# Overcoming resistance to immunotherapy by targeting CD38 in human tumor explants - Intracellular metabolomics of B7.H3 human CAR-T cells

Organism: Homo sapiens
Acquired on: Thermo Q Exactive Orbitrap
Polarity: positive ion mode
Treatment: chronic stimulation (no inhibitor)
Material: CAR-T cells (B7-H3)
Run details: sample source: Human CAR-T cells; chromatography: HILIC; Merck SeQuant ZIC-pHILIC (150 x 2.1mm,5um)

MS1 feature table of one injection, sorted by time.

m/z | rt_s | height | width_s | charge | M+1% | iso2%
128.937 | 1069 | 9.0e5 | 25 | - | - | -
477.847 | 1069 | 6.6e5 | 34 | - | - | -
128.925 | 1069 | 2.7e5 | 7 | - | - | -
102.974 | 1070 | 1.0e6 | 39 | - | - | -
677.312 | 1070 | 4.8e5 | 7 | - | - | -
142.967 | 1070 | 4.6e5 | 55 | - | - | -
302.905 | 1070 | 3.9e5 | 11 | - | - | -
528.888 | 1070 | 2.3e5 | 10 | - | - | -
234.930 | 1072 | 1.8e6 | 18 | - | - | -
212.033 | 1073 | 7.7e5 | 28 | - | - | -
234.934 | 1073 | 7.4e5 | 23 | - | - | -
908.746 | 1073 | 4.7e5 | 10 | - | - | -
421.870 | 1073 | 3.5e5 | 15 | - | - | -
234.824 | 1074 | 3.5e5 | 14 | - | - | -
128.970 | 1075 | 7.6e5 | 5 | - | - | -
209.942 | 1075 | 3.0e5 | 22 | - | - | -
608.778 | 1076 | 3.8e5 | 21 | - | - | -
316.907 | 1076 | 3.1e5 | 13 | - | - | -
83.060 | 1077 | 9.4e5 | 21 | - | - | -
670.804 | 1077 | 4.0e5 | 5 | - | - | -
480.858 | 1077 | 3.7e5 | 14 | - | - | -
714.767 | 1077 | 3.5e5 | 13 | - | - | -
798.749 | 1077 | 3.4e5 | 10 | - | - | -
564.840 | 1077 | 2.9e5 | 16 | - | - | -
736.749 | 1077 | 2.6e5 | 15 | - | - | -
502.814 | 1078 | 1.2e6 | 16 | - | - | -
334.874 | 1078 | 9.9e5 | 20 | - | - | -
128.963 | 1078 | 8.9e5 | 15 | - | - | -
608.804 | 1078 | 5.4e5 | 11 | - | - | -
652.767 | 1078 | 5.2e5 | 13 | - | - | -
630.784 | 1078 | 4.3e5 | 9 | - | - | -
648.821 | 1078 | 4.1e5 | 18 | - | - | -
674.749 | 1078 | 3.7e5 | 17 | - | - | -
398.842 | 1078 | 3.1e5 | 10 | - | - | -
312.892 | 1078 | 2.2e5 | 21 | - | - | -
462.821 | 1080 | 1.8e6 | 16 | - | - | -
128.963 | 1080 | 1.3e6 | 39 | - | - | -
128.937 | 1080 | 6.1e5 | 8 | - | - | -
502.839 | 1080 | 5.1e5 | 16 | - | - | -
524.821 | 1080 | 4.8e5 | 18 | - | - | -
692.785 | 1080 | 4.5e5 | 14 | - | - | -
292.883 | 1080 | 4.1e5 | 17 | - | - | -
586.822 | 1080 | 4.0e5 | 16 | - | - | -
413.266 | 1080 | 3.0e5 | 7 | - | - | -
542.859 | 1080 | 2.7e5 | 8 | - | - | -
546.803 | 1081 | 5.4e5 | 14 | - | - | -
568.785 | 1082 | 1.0e6 | 16 | - | - | -
128.144 | 1082 | 2.3e5 | 21 | - | - | -
440.839 | 1083 | 6.5e5 | 16 | - | - | -
184.920 | 1084 | 2.2e6 | 21 | - | - | -
146.926 | 1084 | 1.2e6 | 21 | - | - | -
78.956 | 1084 | 7.7e5 | 29 | - | - | -
418.857 | 1084 | 7.5e5 | 20 | - | - | -
268.902 | 1084 | 5.2e5 | 16 | - | - | -
252.890 | 1084 | 4.8e5 | 21 | - | - | -
732.804 | 1084 | 2.9e5 | 10 | - | - | -
286.928 | 1084 | 2.8e5 | 22 | - | - | -
224.913 | 1085 | 5.2e5 | 18 | - | - | -
358.855 | 1086 | 2.4e5 | 11 | - | - | -
234.077 | 1089 | 1.8e6 | 76 | - | - | -
174.149 | 1089 | 2.3e5 | 14 | - | - | -
484.896 | 1089 | 2.3e5 | 22 | - | - | -
128.969 | 1090 | 3.1e5 | 8 | - | - | -
88.076 | 1091 | 7.0e5 | 9 | - | - | -
140.972 | 1091 | 5.4e5 | 40 | - | - | -
144.139 | 1091 | 3.5e5 | 14 | - | - | -
160.902 | 1092 | 3.0e5 | 18 | - | - | -
180.964 | 1095 | 4.9e5 | 18 | - | - | -
186.944 | 1099 | 3.3e5 | 5 | - | - | -
226.937 | 1099 | 2.9e5 | 5 | - | - | -
308.886 | 1099 | 2.8e5 | 6 | - | - | -
292.908 | 1099 | 2.7e5 | 5 | - | - | -
202.922 | 1099 | 2.3e5 | 9 | - | - | -
202.217 | 1102 | 1.6e6 | 125 | - | - | -
194.116 | 1102 | 1.1e6 | 40 | - | - | -
250.051 | 1102 | 9.9e5 | 25 | 1 | 9 | -
158.154 | 1102 | 8.1e5 | 118 | - | - | -
200.201 | 1102 | 7.5e5 | 120 | - | - | -
146.981 | 1102 | 2.7e5 | 60 | - | - | -
250.178 | 1102 | 2.4e5 | 47 | - | - | -
392.288 | 1104 | 3.1e5 | 122 | - | - | -
144.982 | 1107 | 6.0e5 | 47 | - | - | -
202.181 | 1107 | 5.0e5 | 102 | - | - | -
171.149 | 1107 | 3.1e5 | 112 | - | - | -
119.090 | 1110 | 2.6e5 | 112 | - | - | -
129.139 | 1110 | 2.4e5 | 47 | - | - | -
228.196 | 1115 | 4.7e5 | 102 | - | - | -
131.163 | 1115 | 2.6e5 | 47 | - | - | -
125.071 | 1122 | 2.4e5 | 113 | - | - | -
105.043 | 1126 | 1.1e6 | 7 | - | - | -
74.097 | 1126 | 9.7e5 | 46 | - | - | -
146.154 | 1126 | 3.3e5 | 120 | - | - | -
90.092 | 1126 | 2.9e5 | 8 | - | - | -
95.061 | 1126 | 2.4e5 | 10 | - | - | -
146.165 | 1129 | 1.8e6 | 102 | - | - | -
88.076 | 1129 | 1.4e6 | 46 | 1 | 5 | -
81.045 | 1129 | 3.5e5 | 13 | - | - | -
112.087 | 1129 | 2.3e5 | 16 | - | - | -
175.119 | 1132 | 3.6e5 | 47 | - | - | -
172.133 | 1138 | 2.2e6 | 102 | - | - | -
149.024 | 1138 | 6.8e5 | 102 | 1 | 9 | -
144.928 | 1139 | 1.0e6 | 75 | - | - | -
123.041 | 1142 | 7.6e5 | 31 | 1 | 11 | -
139.018 | 1142 | 2.7e5 | 13 | - | - | -
164.067 | 1142 | 2.5e5 | 102 | - | - | -
97.992 | 1142 | 2.3e5 | 11 | - | - | -
168.139 | 1149 | 4.2e5 | 102 | - | - | -
170.118 | 1149 | 2.6e5 | 106 | - | - | -
124.087 | 1151 | 2.3e6 | 5 | - | - | -
98.071 | 1151 | 9.4e5 | 6 | - | - | -
81.045 | 1151 | 2.6e5 | 22 | - | - | -
152.048 | 1155 | 6.5e5 | 102 | - | - | -
343.647 | 1155 | 4.0e5 | 27 | - | - | -
109.101 | 1156 | 3.9e5 | 55 | - | - | -
343.145 | 1160 | 1.3e6 | 24 | - | - | -
241.155 | 1160 | 3.0e5 | 103 | - | - | -
296.072 | 1161 | 2.7e5 | 121 | - | - | -
187.144 | 1161 | 2.2e5 | 102 | - | - | -
142.123 | 1168 | 2.8e5 | 120 | - | - | -
173.137 | 1168 | 2.4e5 | 55 | - | - | -
155.107 | 1178 | 2.8e5 | 55 | - | - | -
143.040 | 1186 | 1.6e6 | 50 | - | - | -
239.139 | 1186 | 1.5e6 | 101 | - | - | -
391.285 | 1186 | 1.1e6 | 127 | - | - | -
374.904 | 1186 | 6.6e5 | 47 | - | - | -
296.926 | 1186 | 4.8e5 | 50 | - | - | -
261.121 | 1186 | 2.9e5 | 102 | - | - | -
133.106 | 1186 | 2.9e5 | 55 | - | - | -
104.071 | 1190 | 9.4e5 | 55 | - | - | -
128.107 | 1191 | 3.5e5 | 102 | - | - | -
194.118 | 1191 | 2.6e5 | 49 | - | - | -
114.092 | 1192 | 1.4e6 | 55 | - | - | -
190.108 | 1192 | 4.6e5 | 55 | - | - | -
198.001 | 1192 | 3.7e5 | 50 | - | - | -
194.085 | 1197 | 5.7e5 | 55 | - | - | -
221.125 | 1197 | 2.9e5 | 36 | - | - | -
273.961 | 1197 | 2.5e5 | 49 | - | - | -
197.017 | 1200 | 4.2e5 | 50 | - | - | -
297.960 | 1200 | 2.6e5 | 49 | - | - | -
